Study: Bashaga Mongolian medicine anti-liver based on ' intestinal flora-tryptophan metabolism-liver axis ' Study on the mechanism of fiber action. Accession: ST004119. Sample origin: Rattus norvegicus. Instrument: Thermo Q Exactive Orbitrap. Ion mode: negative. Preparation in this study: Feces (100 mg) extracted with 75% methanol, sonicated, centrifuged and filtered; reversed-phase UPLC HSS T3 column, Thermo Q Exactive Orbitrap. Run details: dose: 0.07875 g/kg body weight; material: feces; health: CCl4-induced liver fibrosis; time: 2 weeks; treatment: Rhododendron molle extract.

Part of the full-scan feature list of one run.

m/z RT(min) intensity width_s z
180.066 2.81 2.9e5 8 -
355.100 2.81 2.8e5 8 -
287.982 2.81 2.8e5 8 -
245.114 2.81 2.7e5 10 -
307.050 2.81 2.6e5 10 -
349.162 2.81 2.4e5 10 -
340.151 2.81 2.2e5 10 -
320.099 2.81 2.0e5 8 -
321.029 2.81 2.0e5 8 -
224.092 2.81 1.9e5 8 -
238.071 2.81 1.9e5 10 -
234.008 2.81 1.9e5 10 -
248.023 2.81 1.8e5 10 -
170.045 2.81 1.8e5 17 -
173.092 2.81 1.7e5 10 -
154.050 2.81 1.7e5 8 -
223.028 2.81 1.7e5 8 -
200.056 2.81 1.7e5 17 -
289.141 2.81 1.7e5 17 -
277.039 2.81 1.6e5 8 -
281.034 2.81 1.5e5 10 -
133.050 2.81 1.4e5 11 -
601.162 2.81 1.4e5 8 -
195.033 2.81 1.3e5 8 -
260.078 2.81 1.2e5 8 -
253.039 2.81 1.1e5 10 -
207.033 2.81 1.1e5 10 -
191.019 2.81 1.0e5 13 -
237.007 2.81 9.9e4 8 -
152.034 2.81 9.8e4 10 -
234.098 2.81 9.5e4 10 -
257.114 2.81 9.0e4 17 -
116.034 2.81 9.0e4 13 -
217.017 2.81 8.6e4 10 -
265.039 2.81 8.4e4 17 -
284.125 2.81 8.2e4 15 -
221.012 2.81 8.1e4 8 -
209.012 2.81 8.1e4 13 -
319.097 2.81 8.0e4 8 -
218.067 2.81 7.8e4 8 -
161.045 2.81 7.6e4 15 -
596.231 2.81 7.1e4 8 -
189.040 2.81 6.9e4 10 -
321.076 2.81 6.8e4 8 -
240.088 2.81 6.4e4 17 -
177.076 2.81 6.3e4 10 -
341.136 2.81 6.3e4 10 -
243.098 2.81 6.2e4 15 -
235.082 2.81 6.1e4 13 -
129.018 2.81 5.9e4 15 -
210.077 2.81 5.8e4 11 -
199.072 2.81 5.7e4 13 -
263.023 2.81 5.6e4 13 -
308.045 2.81 5.5e4 10 -
322.060 2.81 5.4e4 15 -
333.029 2.81 5.4e4 13 -
298.141 2.81 5.4e4 23 -
276.109 2.81 5.3e4 15 -
226.083 2.81 5.2e4 10 -
226.119 2.81 5.0e4 8 -
140.034 2.81 4.5e4 15 -
175.061 2.81 4.3e4 28 -
304.104 2.81 4.1e4 8 -
244.028 2.81 3.6e4 13 -
217.028 2.81 3.4e4 17 -
241.119 2.81 3.2e4 10 -
261.044 2.84 3.5e5 6 -
254.070 2.84 3.2e5 8 -
230.067 2.84 2.4e5 13 -
204.981 2.84 2.3e5 8 -
273.073 2.84 2.3e5 8 -
259.130 2.84 2.2e5 8 -
180.052 2.84 1.7e5 13 -
204.087 2.84 1.7e5 13 -
144.066 2.84 1.7e5 11 -
279.018 2.84 1.3e5 13 -
120.044 2.84 1.3e5 11 -
278.034 2.84 1.3e5 13 -
250.039 2.84 1.3e5 13 -
335.065 2.84 1.1e5 8 -
216.087 2.84 1.1e5 32 -
215.103 2.84 1.1e5 13 -
194.082 2.84 1.0e5 11 -
272.078 2.84 1.0e5 13 -
275.078 2.84 9.1e4 10 -
215.056 2.84 9.0e4 11 -
515.125 2.84 8.9e4 8 -
130.050 2.84 8.6e4 17 -
136.039 2.84 8.4e4 11 -
244.082 2.84 8.3e4 19 -
285.109 2.84 8.3e4 11 -
249.098 2.84 8.2e4 11 -
257.078 2.84 8.0e4 13 -
239.060 2.84 7.9e4 11 -
210.088 2.84 7.8e4 8 -
316.151 2.84 7.8e4 15 -
209.049 2.84 7.8e4 8 -
255.135 2.84 7.7e4 8 -
237.044 2.84 7.6e4 26 -
495.169 2.84 7.5e4 8 -
203.056 2.84 7.5e4 11 -
235.028 2.84 7.0e4 13 -
262.093 2.84 6.9e4 15 -
276.055 2.84 6.8e4 13 -
205.071 2.84 6.6e4 13 -
186.040 2.84 6.2e4 23 -
196.061 2.84 5.6e4 15 -
240.099 2.84 5.0e4 19 -
247.039 2.84 4.9e4 10 -
204.033 2.84 4.5e4 11 -
306.066 2.84 4.5e4 13 -
312.055 2.84 4.4e4 13 -
299.089 2.84 3.5e4 13 -
310.141 2.84 3.5e4 21 -
291.055 2.88 4.4e5 8 -
273.109 2.88 4.2e5 11 -
186.076 2.88 3.6e5 11 -
264.968 2.88 3.1e5 8 -
379.107 2.88 2.9e5 8 -
108.044 2.88 2.9e5 11 -
255.099 2.88 2.9e5 11 -
220.028 2.88 2.7e5 11 -
117.018 2.88 2.7e5 11 -
305.034 2.88 2.5e5 11 -
262.039 2.88 2.4e5 11 -
226.035 2.88 2.4e5 8 -
276.018 2.88 2.2e5 8 -
281.971 2.88 2.2e5 8 -
303.120 2.88 1.9e5 13 -
174.076 2.88 1.8e5 11 -
179.020 2.88 1.8e5 6 -
291.996 2.88 1.7e5 17 -
214.072 2.88 1.3e5 15 -
264.055 2.88 1.2e5 13 -
234.044 2.88 1.1e5 13 -
191.092 2.88 1.1e5 11 -
295.049 2.88 1.1e5 8 -
686.324 2.88 1.0e5 8 -
321.156 2.88 8.5e4 17 -
193.017 2.88 8.5e4 21 -
212.056 2.88 8.2e4 19 -
289.087 2.88 7.5e4 15 -
205.017 2.88 7.0e4 11 -
245.012 2.88 6.6e4 8 -
256.083 2.88 6.6e4 28 -
247.082 2.88 6.5e4 13 -
335.045 2.88 6.4e4 8 -
221.049 2.88 6.3e4 26 -
283.049 2.88 6.2e4 10 -
298.177 2.88 6.2e4 8 -
283.130 2.88 5.9e4 32 -
317.135 2.88 5.7e4 19 -
293.034 2.88 5.6e4 8 -
415.172 2.88 5.6e4 15 -
248.114 2.88 5.3e4 13 -
274.039 2.88 5.3e4 17 -
270.062 2.88 4.8e4 8 -
267.099 2.88 4.8e4 32 -
239.036 2.88 4.6e4 8 -
281.114 2.88 4.5e4 30 -
255.054 2.88 4.5e4 21 -
297.146 2.88 4.4e4 21 -
330.167 2.88 4.4e4 13 -
127.039 2.88 4.4e4 13 -
239.067 2.88 4.3e4 15 -
344.183 2.88 4.3e4 13 -
245.067 2.88 4.0e4 13 -
329.136 2.88 3.9e4 23 -
233.012 2.91 2.5e5 11 -
214.017 2.91 2.0e5 8 -
138.019 2.91 1.9e5 8 -
235.118 2.91 1.1e5 11 -
215.140 2.91 1.0e5 8 -
125.035 2.91 8.0e4 11 -
211.072 2.91 7.6e4 19 -
298.060 2.91 7.5e4 8 -
247.028 2.91 4.9e4 26 -
159.065 2.91 4.5e4 21 -
184.061 2.95 4.2e5 11 -
377.091 2.95 4.2e5 8 -
287.089 2.95 3.5e5 8 -
295.086 2.95 1.4e5 13 -
188.092 2.95 1.2e5 15 -
244.119 2.95 9.2e4 17 -
293.115 2.95 6.8e4 13 -
242.067 2.95 6.8e4 26 -
401.102 2.95 6.4e4 8 -
299.125 2.95 6.0e4 17 -
219.087 2.95 5.9e4 8 -
241.899 2.95 5.4e4 24 -
189.857 2.95 5.2e4 24 -
320.886 2.95 4.8e4 24 -
228.051 2.95 4.5e4 15 -
282.110 2.95 4.5e4 11 -
274.093 2.98 3.9e5 11 -
173.081 2.98 3.8e5 17 -
319.086 2.98 3.4e5 11 1
270.048 2.98 3.1e5 9 -
147.065 2.98 2.5e5 17 -
230.103 2.98 1.4e5 11 -
